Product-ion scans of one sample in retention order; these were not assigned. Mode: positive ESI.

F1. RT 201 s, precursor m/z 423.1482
79.021  0.036 / 83.049  0.055 / 147.044  0.048 / 175.039  0.282 / 176.046  0.033 / 187.040  0.083 / 203.071  1.000 / 204.076  0.108 / 227.072  0.072 / 245.083  0.273 / 246.085  0.044 / 327.126  0.064.

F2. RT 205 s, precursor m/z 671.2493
83.049  0.377 / 175.040  0.040 / 199.076  0.051 / 227.071  0.575 / 228.075  0.060 / 245.082  0.229 / 327.126  1.000 / 328.133  0.140 / 329.137  0.086.

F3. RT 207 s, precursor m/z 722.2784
175.041  0.112 / 199.075  0.034 / 203.071  0.128 / 217.087  0.072 / 227.071  0.684 / 228.074  0.078 / 245.082  1.000 / 246.086  0.145 / 287.094  0.747 / 288.096  0.056 / 378.158  0.042.

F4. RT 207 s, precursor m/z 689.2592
71.086  0.068 / 83.050  0.127 / 175.021  0.054 / 175.039  0.148 / 187.043  0.102 / 187.128  0.078 / 189.018  0.152 / 191.035  0.100 / 201.057  0.128 / 203.069  0.267 / 217.083  0.076 / 227.070  0.749 / 228.075  0.132 / 245.083  1.000 / 246.088  0.151 / 269.085  0.066 / 276.141  0.058 / 287.092  0.112 / 296.157  0.054 / 301.037  0.068 / 327.127  0.891 / 328.129  0.236 / 329.137  0.068 / 343.124  0.088 / 344.192  0.066 / 345.129  0.154 / 369.156  0.065 / 378.154  0.078.

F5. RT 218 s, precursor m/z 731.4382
137.059  0.053 / 163.074  0.035 / 167.031  0.054 / 177.056  0.136 / 181.051  0.037 / 203.106  0.032 / 205.050  0.052 / 207.068  0.096 / 231.103  0.043 / 247.100  0.031 / 315.203  0.070 / 327.198  0.042 / 331.191  0.042 / 333.210  0.432 / 334.213  0.072 / 345.210  1.000 / 346.213  0.126 / 351.222  0.058 / 363.220  0.146.

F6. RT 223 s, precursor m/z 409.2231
81.070  0.037 / 123.043  0.115 / 135.044  0.097 / 149.059  0.128 / 151.041  0.077 / 161.061  0.080 / 163.040  0.942 / 164.041  0.066 / 165.021  0.044 / 175.042  0.041 / 175.073  0.053 / 177.056  0.055 / 189.092  0.068 / 191.035  0.268 / 192.040  0.044 / 193.052  0.093 / 194.056  0.041 / 201.056  0.040 / 203.106  0.038 / 205.049  0.095 / 229.087  0.058 / 233.082  0.040 / 247.095  0.068 / 275.133  0.066 / 287.203  0.064 / 313.184  0.102 / 331.193  1.000 / 332.198  0.160.

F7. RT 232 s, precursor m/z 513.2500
93.070  0.121 / 104.069  0.074 / 106.071  0.218 / 116.985  0.069 / 119.050  0.232 / 119.086  0.077 / 120.053  0.088 / 135.045  0.130 / 137.049  0.101 / 147.026  0.089 / 147.046  1.000 / 151.041  0.088 / 163.037  0.220 / 165.019  0.081 / 165.054  0.103 / 176.043  0.082 / 177.057  0.231 / 191.108  0.077 / 200.082  0.080 / 215.064  0.095 / 228.073  0.086 / 258.029  0.125 / 300.983  0.115 / 313.179  0.175 / 329.213  0.074 / 331.192  0.733 / 332.195  0.163 / 472.171  0.084.

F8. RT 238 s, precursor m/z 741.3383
83.047  0.773 / 116.042  0.362 / 117.050  0.111 / 151.084  0.114 / 227.069  0.181 / 288.137  0.157 / 301.109  0.136 / 327.129  0.154 / 339.127  0.106 / 373.145  0.293 / 391.158  0.201 / 392.152  0.117 / 473.189  0.152 / 491.210  0.136 / 507.153  0.098 / 525.190  0.190 / 553.185  0.115 / 555.236  0.144 / 572.173  0.221 / 572.244  1.000 / 573.247  0.995 / 574.282  0.098 / 588.231  0.234 / 590.257  0.107 / 653.243  0.280 / 688.288  0.494 / 723.311  0.105 / 723.352  0.142.

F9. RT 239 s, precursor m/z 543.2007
131.049  0.036 / 167.035  1.000 / 168.039  0.123 / 229.088  0.031 / 271.098  0.104 / 361.142  0.043.

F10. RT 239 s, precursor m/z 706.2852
83.050  0.197 / 199.072  0.057 / 203.072  0.072 / 227.072  0.395 / 229.095  0.038 / 245.082  0.088 / 281.124  0.033 / 299.089  0.033 / 327.127  1.000 / 328.126  0.168 / 571.195  0.056 / 653.244  0.096 / 654.265  0.056 / 671.251  0.188 / 672.261  0.030.

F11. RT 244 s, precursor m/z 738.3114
83.049  0.468 / 113.024  0.037 / 215.069  0.068 / 227.073  0.719 / 228.077  0.072 / 229.082  0.034 / 245.086  0.078 / 246.085  0.032 / 259.102  0.060 / 327.125  1.000 / 328.130  0.161 / 329.125  0.031 / 345.133  0.046 / 359.151  0.343 / 360.156  0.042 / 571.208  0.032 / 571.230  0.031 / 590.255  0.031 / 653.242  0.062 / 654.242  0.042 / 667.264  0.034 / 685.269  0.180 / 686.283  0.089 / 703.280  0.159 / 704.285  0.041.

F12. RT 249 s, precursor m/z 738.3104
83.047  0.333 / 84.053  0.138 / 161.060  0.082 / 191.108  0.062 / 204.042  0.064 / 215.072  0.160 / 227.070  0.626 / 227.114  0.072 / 228.075  0.151 / 229.054  0.063 / 229.082  0.097 / 245.080  0.078 / 257.120  0.074 / 259.102  0.077 / 281.127  0.083 / 287.061  0.092 / 327.125  1.000 / 328.129  0.169 / 333.216  0.061 / 359.161  0.072 / 374.251  0.080 / 391.154  0.064 / 461.156  0.071 / 543.214  0.067 / 571.204  0.098 / 653.246  0.064 / 685.271  0.316 / 703.288  0.061.

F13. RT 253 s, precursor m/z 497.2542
88.953  0.059 / 98.060  0.050 / 107.086  0.049 / 119.047  0.138 / 130.078  0.070 / 147.046  1.000 / 148.048  0.129 / 149.067  0.049 / 163.080  0.058 / 167.036  0.070 / 177.053  0.062 / 191.076  0.043 / 203.067  0.070 / 222.855  0.059 / 231.099  0.048 / 269.915  0.070 / 285.114  0.040 / 294.010  0.056 / 315.181  0.055 / 333.213  0.107 / 343.247  0.062 / 345.209  0.096 / 356.150  0.055 / 419.228  0.041.

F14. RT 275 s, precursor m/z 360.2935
79.021  1.000 / 81.018  0.080 / 84.087  0.053 / 86.060  0.068 / 90.064  0.077 / 93.072  0.152 / 96.089  0.055 / 97.064  0.069 / 97.102  0.078 / 98.105  0.064 / 111.080  0.047 / 123.115  0.120 / 125.098  0.129 / 125.133  0.161 / 132.986  0.047 / 135.090  0.057 / 135.118  0.080 / 149.136  0.080 / 153.162  0.133 / 163.153  0.136 / 167.934  0.048 / 170.153  0.044 / 239.257  0.093 / 247.246  0.170 / 249.084  0.048 / 265.255  0.108 / 282.279  0.845 / 345.207  0.039.

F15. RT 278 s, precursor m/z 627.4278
81.069  0.111 / 105.072  0.101 / 161.057  0.119 / 163.077  0.197 / 189.051  0.120 / 189.091  0.133 / 191.075  0.134 / 217.085  0.115 / 277.219  0.109 / 309.194  0.113 / 327.203  0.185 / 345.207  0.101 / 355.229  0.122 / 369.211  0.139 / 373.236  0.322 / 395.262  0.150 / 413.270  0.286 / 431.289  0.104 / 451.288  0.222 / 469.299  0.231 / 491.324  0.117 / 509.338  0.218 / 573.398  0.524 / 574.404  0.170 / 591.410  1.000 / 592.402  0.277 / 609.420  0.384 / 610.421  0.164.

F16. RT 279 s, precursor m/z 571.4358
81.068  0.135 / 91.054  0.132 / 95.085  0.195 / 121.104  0.175 / 133.100  0.156 / 135.116  0.166 / 137.060  0.260 / 151.075  1.000 / 161.095  0.105 / 163.078  0.140 / 175.077  0.112 / 177.091  0.547 / 191.107  0.378 / 217.120  0.412 / 277.219  0.940 / 278.224  0.150 / 289.217  0.121 / 307.231  0.478 / 317.250  0.425 / 357.283  0.550 / 358.289  0.196 / 375.289  0.190 / 431.309  0.116 / 453.336  0.193 / 471.350  0.219 / 489.360  0.307 / 553.434  0.229 / 571.439  0.166.

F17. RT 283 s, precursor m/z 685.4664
81.069  0.307 / 121.100  0.219 / 123.044  0.262 / 135.115  0.148 / 137.060  0.515 / 147.113  0.157 / 161.061  0.732 / 163.076  1.000 / 164.084  0.149 / 175.076  0.254 / 177.092  0.490 / 187.076  0.258 / 201.092  0.209 / 203.111  0.451 / 217.120  0.202 / 243.137  0.128 / 277.216  0.838 / 301.189  0.137 / 301.217  0.214 / 327.213  0.144 / 329.248  0.724 / 369.281  0.642 / 389.270  0.293 / 443.320  0.244 / 483.349  0.659 / 484.352  0.175 / 565.438  0.500 / 625.442  0.172.

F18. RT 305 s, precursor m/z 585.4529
79.053  0.170 / 81.071  0.169 / 95.084  0.183 / 137.060  0.146 / 139.078  0.308 / 149.060  0.160 / 149.132  0.219 / 151.076  0.967 / 177.094  0.608 / 191.108  0.218 / 259.206  0.208 / 275.203  0.212 / 277.218  0.336 / 289.219  0.905 / 291.236  0.720 / 293.212  0.212 / 307.231  0.904 / 315.236  0.134 / 317.249  0.261 / 335.254  0.208 / 357.280  1.000 / 358.285  0.200 / 375.294  0.263 / 445.336  0.242 / 485.372  0.208 / 497.373  0.153 / 567.458  0.281 / 585.447  0.322.

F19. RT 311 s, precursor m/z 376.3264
79.021  1.000 / 80.022  0.132 / 81.017  0.137 / 136.085  0.056 / 163.987  0.055 / 170.964  0.057 / 298.315  0.900 / 298.868  0.044 / 317.332  0.050 / 318.128  0.052.

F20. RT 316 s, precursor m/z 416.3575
79.020  1.000 / 81.071  0.036 / 83.087  0.070 / 95.086  0.056 / 97.064  0.035 / 109.103  0.055 / 111.082  0.039 / 114.092  0.040 / 121.099  0.075 / 123.116  0.035 / 125.101  0.030 / 128.109  0.042 / 135.119  0.093 / 142.123  0.080 / 149.133  0.040 / 156.141  0.034 / 170.156  0.032 / 177.168  0.043 / 198.193  0.033 / 226.224  0.032 / 303.309  0.124 / 321.318  0.249 / 338.344  0.776 / 339.342  0.229.

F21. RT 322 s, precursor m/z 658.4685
79.054  0.127 / 81.070  0.187 / 93.069  0.201 / 95.086  0.121 / 107.086  0.167 / 109.102  0.088 / 119.086  0.079 / 121.103  0.117 / 123.045  0.087 / 123.116  0.083 / 133.102  0.133 / 135.118  0.208 / 147.116  0.093 / 149.059  0.110 / 149.134  0.142 / 167.035  0.222 / 177.056  0.089 / 189.092  0.092 / 193.051  0.110 / 259.208  0.162 / 277.218  0.154 / 291.234  0.639 / 292.235  0.067 / 315.194  0.255 / 333.209  1.000 / 334.217  0.159 / 351.218  0.076 / 609.419  0.098.

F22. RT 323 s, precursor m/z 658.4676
79.054  0.067 / 81.068  0.165 / 93.071  0.200 / 95.084  0.083 / 105.044  0.055 / 105.069  0.058 / 107.085  0.151 / 109.103  0.045 / 119.085  0.093 / 121.100  0.080 / 133.102  0.092 / 135.114  0.102 / 147.118  0.052 / 149.136  0.066 / 159.119  0.046 / 161.132  0.071 / 163.041  0.068 / 163.076  0.049 / 167.035  0.071 / 171.078  0.048 / 171.119  0.049 / 177.054  0.112 / 189.087  0.048 / 259.202  0.122 / 289.224  0.048 / 291.233  0.499 / 333.208  1.000 / 609.422  0.053.

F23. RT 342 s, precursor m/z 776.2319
73.047  0.139 / 91.057  0.250 / 167.058  0.230 / 223.060  0.284 / 224.067  0.164 / 225.042  0.774 / 267.000  0.104 / 281.054  0.120 / 283.031  0.143 / 285.009  0.528 / 286.009  0.128 / 297.079  0.159 / 299.064  1.000 / 300.056  0.186 / 301.060  0.135 / 341.017  0.153 / 343.021  0.087 / 355.069  0.761 / 356.070  0.256 / 359.030  0.286 / 360.024  0.113 / 371.105  0.428 / 372.110  0.116 / 415.038  0.094 / 429.087  0.255 / 430.093  0.093 / 445.118  0.141 / 503.109  0.099.

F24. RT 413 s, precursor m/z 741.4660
147.118  0.052 / 251.053  0.080 / 307.110  0.068 / 327.078  0.149 / 363.182  0.035 / 383.145  0.288 / 384.143  0.043 / 439.208  0.666 / 440.213  0.126 / 495.190  0.043 / 495.269  0.789 / 496.275  0.269 / 497.266  0.033 / 551.337  0.410 / 552.337  0.156 / 607.400  0.590 / 608.397  0.271 / 663.462  1.000 / 664.378  0.034 / 664.468  0.250 / 665.460  0.039 / 685.437  0.038.

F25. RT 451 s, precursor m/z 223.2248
78.047  0.127 / 82.070  0.139 / 91.053  0.118 / 93.068  0.446 / 95.077  0.128 / 103.987  0.084 / 104.910  0.109 / 105.072  0.129 / 107.082  0.100 / 108.085  0.073 / 109.085  0.052 / 122.103  0.084 / 123.115  0.236 / 134.175  0.047 / 149.130  0.165 / 150.134  1.000 / 154.142  0.135 / 156.959  0.093 / 206.195  0.195.

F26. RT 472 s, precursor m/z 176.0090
76.998  0.068 / 77.990  0.073 / 86.004  0.326 / 86.995  0.102 / 95.010  1.000 / 96.004  0.118 / 104.015  0.465 / 116.007  0.339 / 125.010  0.085 / 146.009  0.118.

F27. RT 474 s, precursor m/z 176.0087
76.998  0.076 / 77.988  0.034 / 86.004  0.219 / 86.993  0.097 / 95.010  1.000 / 96.000  0.133 / 97.996  0.030 / 104.015  0.466 / 105.013  0.065 / 116.006  0.391 / 118.003  0.033 / 125.012  0.198 / 146.009  0.120.

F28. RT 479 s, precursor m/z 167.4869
78.017  0.139 / 79.004  0.167 / 85.992  0.153 / 90.008  0.123 / 91.972  0.220 / 92.995  0.212 / 100.003  0.939 / 100.994  0.278 / 102.000  1.000 / 108.017  0.729 / 109.008  0.737 / 111.004  0.162 / 112.010  0.191 / 116.006  0.118 / 118.945  0.098 / 120.982  0.148 / 122.004  0.188 / 134.996  0.124 / 138.015  0.115 / 138.988  0.155 / 139.919  0.081 / 151.998  0.223 / 153.009  0.143 / 155.027  0.101 / 155.947  0.253 / 156.929  0.124 / 157.955  0.110.

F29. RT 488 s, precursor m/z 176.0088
86.003  0.425 / 86.996  0.096 / 87.999  0.072 / 95.010  1.000 / 96.002  0.198 / 97.997  0.036 / 104.015  0.472 / 105.002  0.040 / 107.001  0.081 / 108.012  0.059 / 116.006  0.225 / 125.012  0.126 / 146.010  0.105.

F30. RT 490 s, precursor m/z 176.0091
76.985  0.045 / 76.997  0.138 / 79.020  0.049 / 86.005  0.165 / 86.906  0.045 / 86.992  0.206 / 94.921  0.043 / 94.948  0.033 / 95.009  1.000 / 96.004  0.121 / 104.014  0.699 / 116.007  0.227 / 116.122  0.047 / 116.148  0.039 / 118.993  0.033 / 124.029  0.036 / 125.013  0.289 / 129.009  0.034 / 134.991  0.045 / 146.011  0.114.

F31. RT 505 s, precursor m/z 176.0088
86.003  0.419 / 86.994  0.060 / 95.009  1.000 / 96.008  0.150 / 104.015  0.374 / 106.997  0.047 / 116.006  0.154 / 125.007  0.065 / 146.007  0.048.

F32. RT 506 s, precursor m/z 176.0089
77.000  0.042 / 86.003  0.266 / 86.994  0.168 / 95.010  1.000 / 95.062  0.030 / 96.001  0.069 / 96.862  0.034 / 104.015  0.422 / 116.007  0.057 / 118.003  0.036 / 118.989  0.035 / 125.014  0.083 / 155.014  0.035.

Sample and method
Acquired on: Maxis II HD Bruker q-TOF
Run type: standard
Material: (E)-1-(2,6-dihydroxy-4-methoxyphenyl)-3-phenylprop-2-en-1-one
Title: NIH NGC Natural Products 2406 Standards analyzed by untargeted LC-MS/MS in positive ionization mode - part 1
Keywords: Natural Products, NIH, Standards, Spectral libraries, Pure compounds
